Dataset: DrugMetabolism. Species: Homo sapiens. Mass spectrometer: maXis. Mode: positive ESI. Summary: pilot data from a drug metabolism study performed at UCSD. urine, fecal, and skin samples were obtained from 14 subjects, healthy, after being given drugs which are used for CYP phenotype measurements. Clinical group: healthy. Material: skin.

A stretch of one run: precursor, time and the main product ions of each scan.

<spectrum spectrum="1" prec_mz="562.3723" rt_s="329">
<Mz>85.095 89.055 133.082 155.097 177.111 199.124 207.134 221.138 265.165 551.876 559.418 559.885 560.421 562.369</Mz>
<rel_int>1 3 4 1 4 1 1 1 1 1 5 1 3 100</rel_int>
</spectrum>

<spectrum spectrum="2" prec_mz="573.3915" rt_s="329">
<Mz>89.054 133.083 144.073 166.087 177.111 188.100 210.115 221.136 232.129 254.143 377.214 570.353 570.403 573.391</Mz>
<rel_int>99 100 49 55 78 48 43 24 59 27 22 27 20 23</rel_int>
</spectrum>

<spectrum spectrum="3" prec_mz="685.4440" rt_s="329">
<Mz>89.056 133.083 144.076 166.088 177.110 265.164 674.958 682.966 683.467 685.443</Mz>
<rel_int>1 2 1 1 2 1 1 5 5 100</rel_int>
</spectrum>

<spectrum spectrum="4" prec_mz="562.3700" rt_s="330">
<Mz>89.055 133.083 155.097 166.087 177.110 188.101 221.137 298.139 551.380 551.882 559.417 559.891 560.391 562.370</Mz>
<rel_int>2 2 1 1 2 1 1 1 1 1 1 1 2 100</rel_int>
</spectrum>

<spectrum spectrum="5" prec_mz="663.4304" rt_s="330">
<Mz>89.055 133.084 144.074 166.087 177.110 188.102 221.139 265.165 652.437 652.939 660.949 661.453 663.430</Mz>
<rel_int>2 2 1 1 2 1 1 1 1 1 4 3 100</rel_int>
</spectrum>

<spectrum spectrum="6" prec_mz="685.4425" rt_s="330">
<Mz>89.056 133.083 144.074 166.089 177.110 188.101 349.185 437.235 652.950 674.452 674.957 682.962 683.468 685.443</Mz>
<rel_int>1 2 1 1 2 2 1 1 1 2 1 6 6 100</rel_int>
</spectrum>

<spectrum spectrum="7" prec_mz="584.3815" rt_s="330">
<Mz>89.054 133.081 166.086 177.111 188.100 221.141 377.212 551.378 569.316 573.392 573.899 581.905 582.402 584.382</Mz>
<rel_int>1 3 1 1 1 1 1 1 1 1 1 2 1 100</rel_int>
</spectrum>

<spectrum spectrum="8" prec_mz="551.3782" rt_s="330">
<Mz>89.055 133.082 144.074 166.087 177.111 188.102 210.116 232.132 254.144 300.224 322.241 439.253 548.344 551.380</Mz>
<rel_int>91 100 55 70 47 69 43 27 47 25 21 23 33 36</rel_int>
</spectrum>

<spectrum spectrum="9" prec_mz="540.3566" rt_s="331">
<Mz>89.054 133.082 155.096 177.111 188.100 199.124 210.114 221.138 417.241 529.362 529.867 537.879 538.380 540.356</Mz>
<rel_int>2 2 1 2 1 1 1 1 1 1 1 1 1 100</rel_int>
</spectrum>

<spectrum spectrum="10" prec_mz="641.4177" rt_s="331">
<Mz>89.055 133.082 166.088 177.110 188.102 210.116 221.139 243.153 630.426 630.923 638.939 639.440 641.416</Mz>
<rel_int>2 2 1 2 1 1 1 1 1 1 4 4 100</rel_int>
</spectrum>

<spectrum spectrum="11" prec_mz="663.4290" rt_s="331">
<Mz>89.055 133.083 166.089 177.106 210.118 232.131 254.138 276.154 630.423 652.439 652.941 660.955 661.457 663.430</Mz>
<rel_int>1 2 2 2 1 1 1 1 2 2 1 6 4 100</rel_int>
</spectrum>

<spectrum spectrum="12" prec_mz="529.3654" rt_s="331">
<Mz>85.096 89.055 133.083 144.075 166.087 177.111 188.101 210.115 232.129 254.144 377.214 417.240 526.382 527.384</Mz>
<rel_int>18 39 48 22 33 30 39 21 33 21 16 16 100 25</rel_int>
</spectrum>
